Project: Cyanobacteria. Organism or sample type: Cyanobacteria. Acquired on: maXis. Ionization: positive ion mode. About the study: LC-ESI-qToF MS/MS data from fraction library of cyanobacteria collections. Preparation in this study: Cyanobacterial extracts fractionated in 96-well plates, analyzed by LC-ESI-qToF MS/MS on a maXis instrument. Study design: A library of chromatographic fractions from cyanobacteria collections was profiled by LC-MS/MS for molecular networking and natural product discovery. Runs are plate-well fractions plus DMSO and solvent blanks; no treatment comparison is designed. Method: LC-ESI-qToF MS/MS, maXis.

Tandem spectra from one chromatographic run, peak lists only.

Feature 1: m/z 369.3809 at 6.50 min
```text
1. 105.0336: 6
2. 147.1171: 7
3. 166.0504: 8
4. 169.1935: 5
5. 208.0597: 6
6. 211.1885: 6
7. 232.9237: 6
8. 233.1454: 6
9. 267.2715: 6
10. 284.1909: 7
11. 284.3217: 9
12. 324.3279: 29
13. 325.3276: 11
14. 325.3691: 8
15. 327.3427: 6
16. 352.3162: 6
17. 367.2070: 7
18. 369.3836: 100
```

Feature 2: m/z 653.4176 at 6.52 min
```text
1. 107.0498: 1
2. 124.0836: 1
3. 217.0643: 1
4. 317.2150: 1
5. 375.2149: 2
6. 385.1786: 3
7. 396.4084: 1
8. 407.8687: 1
9. 474.6997: 1
10. 521.1585: 1
11. 598.3881: 1
12. 601.5661: 1
13. 611.3320: 2
14. 649.4497: 3
15. 650.4536: 3
16. 651.4082: 7
17. 651.6523: 1
18. 653.4224: 100
```

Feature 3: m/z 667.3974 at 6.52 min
```text
1. 200.1761: 2
2. 226.9519: 2
3. 318.1301: 2
4. 346.1464: 2
5. 385.1855: 2
6. 386.1898: 2
7. 460.2890: 2
8. 468.2057: 2
9. 541.5950: 2
10. 556.0931: 2
11. 596.3055: 2
12. 606.7802: 2
13. 608.3782: 2
14. 625.3508: 2
15. 629.1035: 2
16. 664.3387: 2
17. 665.4182: 2
18. 667.4001: 100
```

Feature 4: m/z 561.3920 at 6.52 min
```text
1. 177.1164: 5
2. 186.1265: 4
3. 227.1978: 4
4. 243.1371: 5
5. 285.1810: 4
6. 319.1284: 4
7. 335.1138: 5
8. 364.8710: 4
9. 375.2061: 6
10. 379.1442: 4
11. 381.7563: 4
12. 415.1833: 5
13. 433.0500: 4
14. 528.6737: 4
15. 537.0107: 4
16. 543.6252: 5
17. 558.3149: 5
18. 561.3957: 100
```

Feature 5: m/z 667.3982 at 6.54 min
```text
1. 213.0729: 1
2. 221.1378: 1
3. 228.0955: 1
4. 241.1064: 1
5. 389.1753: 1
6. 595.3939: 1
7. 607.3997: 1
8. 663.4575: 1
9. 664.4554: 1
10. 667.4028: 100
```

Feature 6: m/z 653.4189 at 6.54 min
```text
1. 145.0988: 1
2. 216.0978: 2
3. 227.1258: 1
4. 316.3755: 2
5. 363.1814: 1
6. 379.8341: 1
7. 391.1918: 1
8. 490.7621: 1
9. 501.9117: 1
10. 553.3044: 1
11. 557.3748: 1
12. 560.2584: 1
13. 649.4487: 2
14. 650.4462: 2
15. 651.2610: 2
16. 651.4011: 2
17. 651.4648: 2
18. 653.4210: 100
```

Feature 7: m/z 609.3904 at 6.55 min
```text
1. 147.1144: 3
2. 199.0964: 3
3. 200.1029: 3
4. 216.0949: 3
5. 241.1212: 4
6. 257.2238: 3
7. 290.0913: 3
8. 292.9146: 3
9. 293.1224: 4
10. 528.1338: 4
11. 561.1364: 3
12. 567.3287: 5
13. 577.3957: 3
14. 579.1040: 3
15. 605.4153: 7
16. 606.4205: 12
17. 607.3832: 9
18. 609.3939: 100
```

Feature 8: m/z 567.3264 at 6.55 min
```text
1. 112.0482: 8
2. 113.0636: 9
3. 155.0700: 7
4. 360.3201: 7
5. 372.1647: 7
6. 386.1819: 8
7. 406.1023: 8
8. 411.2070: 7
9. 431.2711: 9
10. 442.8527: 7
11. 513.8313: 7
12. 534.2750: 7
13. 550.2941: 8
14. 564.3549: 17
15. 564.5386: 7
16. 565.2197: 8
17. 565.3333: 100
18. 567.3264: 80
```

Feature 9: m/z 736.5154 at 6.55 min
```text
1. 162.0234: 30
2. 165.0925: 31
3. 216.1066: 26
4. 219.1214: 29
5. 261.2181: 36
6. 275.2382: 36
7. 282.1679: 31
8. 385.1742: 45
9. 392.1842: 26
10. 453.3158: 27
11. 511.2859: 30
12. 612.9374: 26
13. 667.3954: 26
14. 668.4048: 35
15. 669.5526: 29
16. 733.4838: 32
17. 734.4812: 28
18. 736.5194: 100
```

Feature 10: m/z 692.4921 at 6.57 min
```text
1. 163.1121: 13
2. 209.1202: 26
3. 235.1521: 16
4. 243.1342: 14
5. 254.1409: 14
6. 261.2216: 18
7. 263.1526: 14
8. 287.2686: 13
9. 371.1587: 13
10. 371.2316: 14
11. 418.9592: 15
12. 549.8469: 13
13. 653.0966: 15
14. 662.3746: 14
15. 663.2609: 16
16. 673.7774: 14
17. 676.4794: 13
18. 692.4937: 100
```

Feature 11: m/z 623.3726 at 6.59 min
```text
1. 140.0406: 2
2. 145.0726: 1
3. 282.1649: 1
4. 328.1568: 2
5. 333.3246: 2
6. 360.1355: 2
7. 373.1822: 1
8. 382.2313: 1
9. 416.8398: 2
10. 418.8899: 2
11. 448.7691: 2
12. 497.7349: 2
13. 514.7933: 2
14. 548.1682: 1
15. 569.3153: 2
16. 584.2737: 1
17. 585.0869: 1
18. 623.3773: 100
```

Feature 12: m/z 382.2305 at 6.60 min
```text
1. 171.0112: 43
2. 174.9411: 45
3. 189.0320: 44
4. 199.0405: 41
5. 243.1528: 42
6. 306.9508: 44
7. 313.2019: 46
8. 325.3332: 50
9. 341.2147: 83
10. 342.2212: 53
11. 343.2171: 68
12. 345.1664: 42
13. 350.0637: 43
14. 360.2299: 43
15. 379.2278: 100
16. 379.2725: 46
17. 379.7301: 84
18. 380.2415: 53
```

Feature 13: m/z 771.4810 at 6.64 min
```text
1. 168.0560: 6
2. 228.0981: 6
3. 242.9225: 7
4. 249.1840: 6
5. 270.3178: 16
6. 375.2542: 6
7. 386.1891: 9
8. 509.1411: 6
9. 587.6631: 8
10. 593.1849: 6
11. 619.0754: 6
12. 663.0999: 7
13. 699.5334: 6
14. 716.3436: 5
15. 719.4093: 6
16. 767.5080: 6
17. 769.5495: 6
18. 771.4849: 100
```

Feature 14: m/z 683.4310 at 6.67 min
```text
1. 217.1255: 3
2. 288.9262: 2
3. 350.8860: 3
4. 365.1252: 2
5. 366.3045: 3
6. 385.1844: 2
7. 391.3094: 3
8. 408.2379: 3
9. 513.0686: 2
10. 520.1560: 3
11. 536.8485: 3
12. 554.1934: 2
13. 559.1842: 2
14. 650.7321: 2
15. 657.0775: 2
16. 679.3292: 2
17. 681.3928: 4
18. 683.4329: 100
```

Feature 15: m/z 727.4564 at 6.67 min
```text
1. 149.0928: 4
2. 214.1188: 5
3. 244.1399: 4
4. 279.0341: 4
5. 287.1464: 4
6. 289.1562: 5
7. 296.1586: 4
8. 304.8964: 4
9. 312.0260: 4
10. 313.2610: 4
11. 382.2566: 4
12. 385.1765: 7
13. 386.1795: 4
14. 689.7106: 4
15. 690.0032: 4
16. 711.1179: 4
17. 725.4033: 5
18. 727.4573: 100
```

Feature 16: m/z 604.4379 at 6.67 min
```text
1. 89.0622: 16
2. 133.0934: 18
3. 147.0771: 21
4. 178.1080: 18
5. 230.1132: 17
6. 263.2399: 18
7. 265.1732: 17
8. 322.2493: 19
9. 380.6523: 17
10. 385.1771: 17
11. 421.3891: 18
12. 578.1315: 16
13. 581.0970: 17
14. 587.2388: 16
15. 587.4122: 45
16. 588.4173: 24
17. 602.3644: 19
18. 604.4416: 100
```

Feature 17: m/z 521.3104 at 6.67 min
```text
1. 111.0434: 51
2. 127.0311: 56
3. 165.1281: 47
4. 170.2118: 50
5. 172.0627: 51
6. 248.9391: 50
7. 256.1331: 49
8. 380.1827: 60
9. 388.0277: 50
10. 409.1819: 80
11. 435.2343: 51
12. 438.1619: 47
13. 439.8546: 54
14. 453.1720: 97
15. 454.2096: 48
16. 456.1719: 62
17. 479.9072: 51
18. 518.3747: 100
```

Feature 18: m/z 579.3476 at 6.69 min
```text
1. 154.0614: 1
2. 169.0469: 2
3. 226.9563: 1
4. 228.1048: 1
5. 229.1065: 1
6. 235.1290: 1
7. 241.1049: 2
8. 291.1703: 1
9. 330.1603: 1
10. 333.2082: 1
11. 345.1526: 1
12. 467.2235: 1
13. 468.2274: 1
14. 576.4089: 1
15. 577.3696: 1
16. 577.4446: 1
17. 577.5873: 1
18. 579.3505: 100
```

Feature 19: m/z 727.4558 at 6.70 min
```text
1. 191.0618: 5
2. 218.9212: 6
3. 246.1063: 6
4. 249.9170: 6
5. 282.0912: 5
6. 338.2105: 5
7. 341.1849: 7
8. 352.1515: 5
9. 382.2608: 5
10. 385.1732: 21
11. 386.1752: 10
12. 439.1422: 5
13. 593.1136: 6
14. 621.3168: 6
15. 629.6478: 5
16. 724.5599: 7
17. 725.4516: 6
18. 727.4589: 100
```

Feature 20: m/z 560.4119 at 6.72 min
```text
1. 135.1158: 22
2. 167.1006: 23
3. 179.1455: 21
4. 215.0899: 25
5. 218.0858: 22
6. 249.1374: 26
7. 261.2186: 40
8. 349.2838: 33
9. 380.0902: 26
10. 403.2351: 27
11. 404.2399: 38
12. 425.2083: 25
13. 487.2201: 28
14. 507.2356: 24
15. 543.3876: 70
16. 544.3943: 37
17. 558.3385: 24
18. 560.4176: 100
```

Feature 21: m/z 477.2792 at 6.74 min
```text
1. 123.0881: 10
2. 284.1200: 9
3. 308.0426: 9
4. 329.1124: 8
5. 329.1593: 9
6. 333.0191: 11
7. 367.3063: 12
8. 374.4394: 10
9. 397.1598: 10
10. 406.2186: 9
11. 415.1805: 18
12. 428.1526: 9
13. 449.1522: 9
14. 456.2073: 10
15. 465.8447: 9
16. 474.3430: 23
17. 475.3130: 14
18. 477.2809: 100
```

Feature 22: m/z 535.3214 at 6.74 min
```text
1. 169.0477: 3
2. 213.0779: 3
3. 234.1823: 3
4. 235.1395: 4
5. 264.9274: 3
6. 264.9695: 3
7. 298.2517: 3
8. 304.1121: 3
9. 332.9102: 3
10. 343.2056: 3
11. 391.7549: 4
12. 418.7143: 4
13. 433.1824: 4
14. 453.2565: 3
15. 472.5041: 3
16. 483.7430: 3
17. 533.3366: 6
18. 535.3224: 100
```

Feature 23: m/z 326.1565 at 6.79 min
```text
1. 103.0416: 6
2. 119.0846: 5
3. 135.0811: 3
4. 194.9099: 4
5. 222.2194: 3
6. 255.1346: 4
7. 263.9115: 5
8. 265.1317: 3
9. 279.2342: 3
10. 281.0727: 5
11. 285.2752: 3
12. 291.1839: 3
13. 295.2011: 4
14. 296.0770: 3
15. 313.1067: 4
16. 314.9968: 4
17. 322.0143: 4
18. 326.1580: 100
```

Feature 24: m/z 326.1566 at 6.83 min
```text
1. 122.0712: 1
2. 153.0346: 1
3. 172.1113: 1
4. 196.1140: 1
5. 228.0848: 2
6. 256.9051: 1
7. 285.2781: 1
8. 286.3093: 1
9. 324.1831: 1
10. 324.3243: 1
11. 326.1612: 100
```

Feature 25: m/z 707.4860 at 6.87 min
```text
1. 92.0562: 6
2. 156.1407: 7
3. 172.1075: 6
4. 226.9489: 7
5. 235.1276: 6
6. 279.9963: 8
7. 341.1483: 6
8. 367.0984: 6
9. 439.1716: 7
10. 457.2141: 6
11. 498.3121: 6
12. 570.3175: 7
13. 630.7621: 6
14. 631.2020: 6
15. 638.3464: 7
16. 645.4601: 8
17. 670.7537: 6
18. 707.4904: 100
```

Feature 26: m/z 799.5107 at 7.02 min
```text
1. 216.9322: 4
2. 226.9474: 4
3. 281.0724: 4
4. 325.2105: 4
5. 414.2712: 4
6. 430.1764: 4
7. 494.5648: 5
8. 541.1871: 4
9. 675.7920: 4
10. 689.3715: 5
11. 719.0312: 4
12. 722.3362: 6
13. 724.2753: 4
14. 770.3621: 4
15. 795.5432: 8
16. 796.5443: 4
17. 797.5286: 6
18. 799.5145: 100
```

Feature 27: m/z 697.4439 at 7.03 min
```text
1. 107.9700: 7
2. 287.0927: 8
3. 288.9269: 8
4. 291.2345: 5
5. 371.1649: 6
6. 393.2133: 6
7. 424.8985: 6
8. 434.8114: 6
9. 454.8421: 5
10. 499.7916: 6
11. 623.1726: 6
12. 644.9738: 7
13. 649.0637: 8
14. 649.1245: 7
15. 670.7114: 6
16. 673.1976: 6
17. 691.7927: 6
18. 697.4475: 100
```

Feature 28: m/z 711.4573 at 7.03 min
```text
1. 215.0897: 4
2. 218.1855: 4
3. 226.9487: 7
4. 243.8200: 6
5. 292.1317: 4
6. 341.2029: 4
7. 342.2116: 5
8. 347.1576: 4
9. 361.2422: 4
10. 362.9386: 4
11. 371.1731: 4
12. 385.1774: 8
13. 417.2007: 4
14. 487.1713: 4
15. 536.8997: 4
16. 697.3780: 4
17. 708.4200: 4
18. 711.4609: 100
```

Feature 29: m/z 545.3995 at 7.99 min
```text
1. 133.0923: 10
2. 186.9253: 8
3. 194.9373: 8
4. 243.9286: 8
5. 265.1410: 11
6. 290.9288: 9
7. 306.9012: 8
8. 331.9629: 12
9. 375.2057: 8
10. 401.1605: 9
11. 428.2509: 8
12. 449.2150: 7
13. 462.2649: 8
14. 483.1606: 10
15. 511.3304: 9
16. 542.7944: 10
17. 543.4761: 9
18. 545.4011: 100
```

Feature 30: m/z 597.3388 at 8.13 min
```text
1. 81.0337: 4
2. 201.0493: 5
3. 226.9530: 6
4. 246.0961: 4
5. 259.1127: 4
6. 278.0806: 4
7. 279.2000: 4
8. 319.7959: 4
9. 325.2134: 6
10. 327.9320: 4
11. 402.1609: 5
12. 446.7629: 4
13. 461.1909: 7
14. 477.2641: 6
15. 503.2174: 5
16. 525.2553: 4
17. 595.7994: 5
18. 597.3401: 100
```
